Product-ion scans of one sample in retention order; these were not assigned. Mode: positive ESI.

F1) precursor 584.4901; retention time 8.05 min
mz=89.063 int=765
mz=133.091 int=1000
mz=177.120 int=560
mz=189.122 int=278
mz=267.163 int=326
mz=355.291 int=326
mz=371.244 int=282
mz=395.220 int=388
mz=581.417 int=366

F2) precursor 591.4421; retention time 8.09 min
mz=81.071 int=13
mz=95.091 int=11
mz=107.088 int=17
mz=121.080 int=11
mz=133.106 int=11
mz=143.092 int=11
mz=157.105 int=14
mz=159.117 int=11
mz=163.150 int=11
mz=171.122 int=11
mz=279.240 int=13
mz=337.118 int=14
mz=393.362 int=14
mz=411.373 int=1000
mz=412.377 int=355
mz=413.380 int=49
mz=429.342 int=11
mz=429.386 int=44
mz=589.443 int=970
mz=591.448 int=57

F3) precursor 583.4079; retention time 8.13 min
mz=133.089 int=39
mz=483.377 int=19
mz=580.378 int=28
mz=580.893 int=21
mz=581.307 int=24
mz=581.368 int=43
mz=581.428 int=35
mz=583.409 int=1000

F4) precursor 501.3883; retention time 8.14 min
mz=442.222 int=22
mz=498.281 int=41
mz=499.303 int=28
mz=499.376 int=49
mz=501.389 int=1000

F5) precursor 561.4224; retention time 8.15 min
mz=87.047 int=32
mz=115.080 int=55
mz=117.094 int=60
mz=175.138 int=37
mz=233.179 int=32
mz=559.429 int=1000

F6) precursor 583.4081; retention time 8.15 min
mz=89.062 int=26
mz=133.089 int=23
mz=580.392 int=34
mz=581.297 int=21
mz=581.383 int=30
mz=583.408 int=1000

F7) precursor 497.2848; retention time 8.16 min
mz=277.219 int=52
mz=295.240 int=77
mz=365.205 int=104
mz=385.163 int=109
mz=441.222 int=360
mz=442.225 int=114
mz=494.348 int=66
mz=494.580 int=511
mz=495.275 int=116
mz=495.370 int=137
mz=495.580 int=153
mz=497.287 int=1000

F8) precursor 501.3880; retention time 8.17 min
mz=498.290 int=32
mz=499.300 int=17
mz=499.379 int=27
mz=501.388 int=1000

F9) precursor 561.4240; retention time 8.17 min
mz=108.088 int=26
mz=261.153 int=44
mz=558.357 int=55
mz=559.319 int=42
mz=559.433 int=1000

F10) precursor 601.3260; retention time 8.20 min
mz=159.023 int=8
mz=177.034 int=21
mz=179.074 int=125
mz=180.075 int=11
mz=197.085 int=12
mz=213.034 int=11
mz=215.050 int=17
mz=241.030 int=10
mz=259.041 int=128
mz=260.045 int=12
mz=287.110 int=8
mz=315.105 int=368
mz=316.108 int=46
mz=365.145 int=10
mz=369.116 int=13
mz=371.132 int=13
mz=397.111 int=10
mz=415.124 int=11
mz=425.182 int=8
mz=427.195 int=16
mz=443.192 int=46
mz=445.210 int=18
mz=453.180 int=10
mz=471.187 int=94
mz=472.192 int=23
mz=489.193 int=10
mz=499.255 int=118
mz=500.258 int=30
mz=501.271 int=46
mz=502.274 int=13
mz=527.250 int=162
mz=528.254 int=49
mz=545.262 int=161
mz=546.266 int=50
mz=547.268 int=8
mz=601.326 int=1000

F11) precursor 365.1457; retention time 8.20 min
mz=243.104 int=50
mz=365.145 int=1000

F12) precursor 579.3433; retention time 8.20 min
mz=145.009 int=29
mz=152.999 int=67
mz=162.984 int=60
mz=180.995 int=452
mz=181.998 int=20
mz=188.999 int=26
mz=191.015 int=23
mz=199.006 int=92
mz=207.011 int=13
mz=216.996 int=88
mz=219.012 int=80
mz=235.007 int=329
mz=236.010 int=29
mz=237.059 int=75
mz=244.991 int=210
mz=245.995 int=21
mz=263.002 int=1000
mz=264.006 int=81
mz=265.008 int=21
mz=275.074 int=22
mz=281.014 int=39
mz=291.072 int=45
mz=293.124 int=42
mz=319.066 int=133
mz=320.068 int=20
mz=337.079 int=26
mz=347.134 int=10
mz=375.130 int=51
mz=393.140 int=52
mz=394.142 int=11
mz=449.205 int=69
mz=450.208 int=23
mz=523.280 int=13

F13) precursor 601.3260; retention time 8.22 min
mz=159.023 int=13
mz=177.035 int=25
mz=179.073 int=113
mz=180.077 int=14
mz=197.084 int=11
mz=213.034 int=12
mz=215.050 int=13
mz=233.096 int=8
mz=241.031 int=14
mz=259.041 int=150
mz=260.044 int=13
mz=287.109 int=8
mz=315.105 int=373
mz=316.110 int=50
mz=333.116 int=8
mz=369.118 int=14
mz=371.133 int=11
mz=397.114 int=10
mz=415.125 int=11
mz=425.181 int=10
mz=427.197 int=17
mz=443.192 int=37
mz=445.207 int=18
mz=471.187 int=98
mz=472.192 int=22
mz=489.201 int=13
mz=499.255 int=108
mz=500.259 int=35
mz=501.270 int=42
mz=502.277 int=7
mz=527.251 int=156
mz=528.255 int=46
mz=545.262 int=168
mz=546.265 int=46
mz=547.266 int=11
mz=601.326 int=1000

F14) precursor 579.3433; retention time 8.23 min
mz=134.989 int=14
mz=145.008 int=19
mz=152.999 int=63
mz=162.984 int=79
mz=180.995 int=452
mz=181.999 int=19
mz=189.001 int=10
mz=191.017 int=30
mz=199.006 int=80
mz=207.012 int=20
mz=216.997 int=67
mz=219.011 int=82
mz=235.007 int=342
mz=236.010 int=23
mz=237.059 int=85
mz=244.991 int=180
mz=245.996 int=18
mz=263.003 int=1000
mz=264.006 int=94
mz=265.006 int=18
mz=275.077 int=26
mz=281.013 int=38
mz=291.070 int=41
mz=293.124 int=38
mz=319.066 int=150
mz=320.071 int=23
mz=337.075 int=34
mz=347.135 int=19
mz=375.132 int=42
mz=393.140 int=43
mz=449.205 int=68
mz=450.209 int=14

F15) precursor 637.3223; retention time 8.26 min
mz=147.121 int=63
mz=161.137 int=11
mz=189.169 int=16
mz=239.055 int=28
mz=260.998 int=12
mz=295.117 int=36
mz=325.206 int=41
mz=337.033 int=242
mz=337.115 int=49
mz=338.035 int=32
mz=393.097 int=297
mz=394.098 int=49
mz=449.160 int=16
mz=469.126 int=53
mz=525.193 int=280
mz=526.198 int=84
mz=581.257 int=1000
mz=582.260 int=330
mz=583.265 int=56
mz=634.450 int=12
mz=634.481 int=19
mz=635.428 int=14
mz=637.319 int=350

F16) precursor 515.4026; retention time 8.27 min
mz=309.293 int=36
mz=513.324 int=98
mz=513.377 int=77
mz=515.404 int=1000

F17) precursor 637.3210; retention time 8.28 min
mz=133.103 int=12
mz=147.120 int=65
mz=148.123 int=15
mz=189.170 int=27
mz=239.055 int=48
mz=283.119 int=12
mz=295.125 int=16
mz=325.206 int=75
mz=326.210 int=20
mz=337.032 int=318
mz=337.115 int=70
mz=338.036 int=37
mz=355.046 int=23
mz=393.096 int=399
mz=394.110 int=44
mz=395.097 int=12
mz=449.156 int=12
mz=469.134 int=45
mz=470.134 int=13
mz=525.081 int=13
mz=525.193 int=329
mz=526.199 int=94
mz=527.189 int=17
mz=581.108 int=12
mz=581.255 int=1000
mz=582.259 int=331
mz=583.262 int=77
mz=584.261 int=11
mz=634.442 int=30
mz=635.457 int=31
mz=637.318 int=368

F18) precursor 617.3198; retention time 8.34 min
mz=167.071 int=49
mz=177.033 int=50
mz=179.072 int=101
mz=259.041 int=119
mz=269.143 int=189
mz=270.151 int=45
mz=275.032 int=69
mz=290.939 int=39
mz=315.105 int=285
mz=316.109 int=50
mz=317.181 int=91
mz=331.100 int=72
mz=331.961 int=52
mz=333.112 int=61
mz=351.974 int=58
mz=389.180 int=119
mz=390.185 int=54
mz=393.980 int=144
mz=413.985 int=88
mz=415.981 int=105
mz=431.128 int=46
mz=455.996 int=92
mz=457.992 int=43
mz=476.004 int=158
mz=477.998 int=215
mz=487.175 int=60
mz=515.253 int=38
mz=540.017 int=725
mz=543.242 int=59
mz=558.028 int=194
mz=561.262 int=119
mz=562.265 int=62
mz=613.931 int=112
mz=614.439 int=65
mz=615.441 int=153
mz=617.318 int=1000

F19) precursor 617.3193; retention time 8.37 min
mz=167.073 int=33
mz=179.071 int=114
mz=259.041 int=79
mz=269.144 int=277
mz=270.150 int=39
mz=275.036 int=53
mz=289.950 int=26
mz=315.105 int=314
mz=316.107 int=89
mz=317.180 int=82
mz=331.099 int=64
mz=331.961 int=58
mz=333.118 int=53
mz=349.968 int=27
mz=351.151 int=39
mz=351.968 int=45
mz=353.964 int=29
mz=389.179 int=188
mz=390.182 int=25
mz=393.977 int=99
mz=413.987 int=97
mz=415.981 int=78
mz=455.999 int=130
mz=457.994 int=40
mz=476.006 int=108
mz=478.001 int=249
mz=487.181 int=49
mz=515.248 int=49
mz=540.017 int=494
mz=543.244 int=84
mz=558.031 int=214
mz=561.254 int=128
mz=613.929 int=100
mz=614.433 int=96
mz=615.435 int=91
mz=617.320 int=1000

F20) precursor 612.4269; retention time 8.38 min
mz=155.076 int=17
mz=177.033 int=15
mz=179.075 int=19
mz=180.992 int=16
mz=259.041 int=23
mz=269.142 int=47
mz=275.040 int=25
mz=313.207 int=15
mz=315.107 int=71
mz=317.177 int=49
mz=331.095 int=26
mz=333.112 int=16
mz=351.158 int=18
mz=389.183 int=22
mz=543.240 int=18
mz=561.253 int=31
mz=609.333 int=22
mz=609.425 int=59
mz=610.446 int=16
mz=612.426 int=1000

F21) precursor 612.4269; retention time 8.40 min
mz=259.039 int=28
mz=269.145 int=24
mz=315.105 int=23
mz=317.177 int=82
mz=561.258 int=18
mz=609.357 int=26
mz=609.421 int=33
mz=609.855 int=19
mz=609.919 int=23
mz=610.328 int=18
mz=610.416 int=20
mz=612.424 int=1000

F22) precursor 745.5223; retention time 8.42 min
mz=311.285 int=10
mz=365.142 int=17
mz=742.509 int=13
mz=743.462 int=14
mz=743.520 int=15
mz=745.522 int=1000

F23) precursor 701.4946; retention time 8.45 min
mz=309.290 int=10
mz=365.144 int=22
mz=698.468 int=9
mz=699.417 int=10
mz=699.484 int=29
mz=701.495 int=1000

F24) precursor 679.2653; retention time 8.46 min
mz=133.090 int=11
mz=309.288 int=98
mz=310.294 int=16
mz=337.113 int=393
mz=338.116 int=83
mz=365.077 int=14
mz=365.145 int=1000
mz=366.147 int=213
mz=367.150 int=25
mz=368.145 int=10
mz=676.453 int=10
mz=676.482 int=13
mz=677.478 int=24

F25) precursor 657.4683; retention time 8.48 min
mz=337.110 int=12
mz=365.141 int=12
mz=375.204 int=11
mz=655.403 int=11
mz=655.460 int=21
mz=657.470 int=1000

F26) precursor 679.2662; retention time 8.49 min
mz=243.105 int=14
mz=309.287 int=38
mz=310.288 int=17
mz=337.113 int=462
mz=338.086 int=11
mz=338.118 int=99
mz=339.117 int=12
mz=365.145 int=1000
mz=366.148 int=225
mz=367.157 int=30
mz=676.470 int=16
mz=676.505 int=16
mz=677.429 int=16
mz=677.472 int=18

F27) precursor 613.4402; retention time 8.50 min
mz=317.178 int=47
mz=318.175 int=12
mz=427.368 int=22
mz=611.416 int=265
mz=611.916 int=119
mz=613.438 int=1000

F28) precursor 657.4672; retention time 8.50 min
mz=337.115 int=23
mz=361.203 int=25
mz=365.141 int=26
mz=655.408 int=28
mz=655.460 int=42
mz=657.468 int=1000

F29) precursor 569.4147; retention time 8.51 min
mz=311.301 int=13
mz=368.354 int=22
mz=369.370 int=17
mz=567.376 int=35
mz=569.415 int=1000

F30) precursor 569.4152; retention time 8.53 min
mz=368.357 int=33
mz=567.382 int=31
mz=569.414 int=1000

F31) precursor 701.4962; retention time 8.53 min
mz=133.091 int=40
mz=337.113 int=48
mz=365.142 int=78
mz=402.250 int=26
mz=699.502 int=53
mz=701.494 int=1000

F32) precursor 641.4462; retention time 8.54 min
mz=297.292 int=18
mz=325.204 int=102
mz=326.209 int=17
mz=337.113 int=86
mz=338.112 int=15
mz=638.437 int=24
mz=638.934 int=18
mz=639.390 int=17
mz=639.444 int=38
mz=641.447 int=1000

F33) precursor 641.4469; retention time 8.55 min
mz=325.209 int=95
mz=331.219 int=13
mz=337.115 int=41
mz=345.206 int=13
mz=638.445 int=22
mz=639.392 int=16
mz=639.434 int=16
mz=639.470 int=23
mz=641.446 int=1000

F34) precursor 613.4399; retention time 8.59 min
mz=317.182 int=76
mz=337.113 int=29
mz=427.371 int=62
mz=610.400 int=54
mz=611.420 int=228
mz=611.917 int=68
mz=613.439 int=1000

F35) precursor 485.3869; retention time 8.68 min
mz=483.353 int=57
mz=485.389 int=1000

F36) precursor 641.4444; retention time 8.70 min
mz=305.163 int=92
mz=325.205 int=225
mz=326.214 int=47
mz=337.114 int=121
mz=638.468 int=37
mz=639.445 int=77
mz=641.449 int=1000

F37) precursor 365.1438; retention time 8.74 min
mz=81.072 int=57
mz=105.076 int=46
mz=109.104 int=90
mz=131.090 int=41
mz=133.106 int=109
mz=145.104 int=98
mz=147.119 int=67
mz=159.120 int=70
mz=185.136 int=50
mz=213.159 int=44
mz=243.104 int=46
mz=365.144 int=1000

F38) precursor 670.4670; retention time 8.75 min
mz=117.094 int=12
mz=175.134 int=14
mz=325.198 int=12
mz=365.147 int=22
mz=389.263 int=11
mz=621.423 int=15
mz=667.435 int=30
mz=667.521 int=62
mz=668.429 int=14
mz=668.526 int=26
mz=670.466 int=1000

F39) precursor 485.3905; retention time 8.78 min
mz=483.356 int=25
mz=485.390 int=1000

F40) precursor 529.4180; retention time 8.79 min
mz=151.116 int=50
mz=529.419 int=1000

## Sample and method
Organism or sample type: Homo sapiens
Acquired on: maXis
Preparation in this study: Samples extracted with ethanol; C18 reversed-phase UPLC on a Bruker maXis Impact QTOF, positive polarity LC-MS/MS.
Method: C18 RP-UPLC maXis Impact positive mode
Material: skin swab
Clinical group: healthy late preterm infant
MassIVE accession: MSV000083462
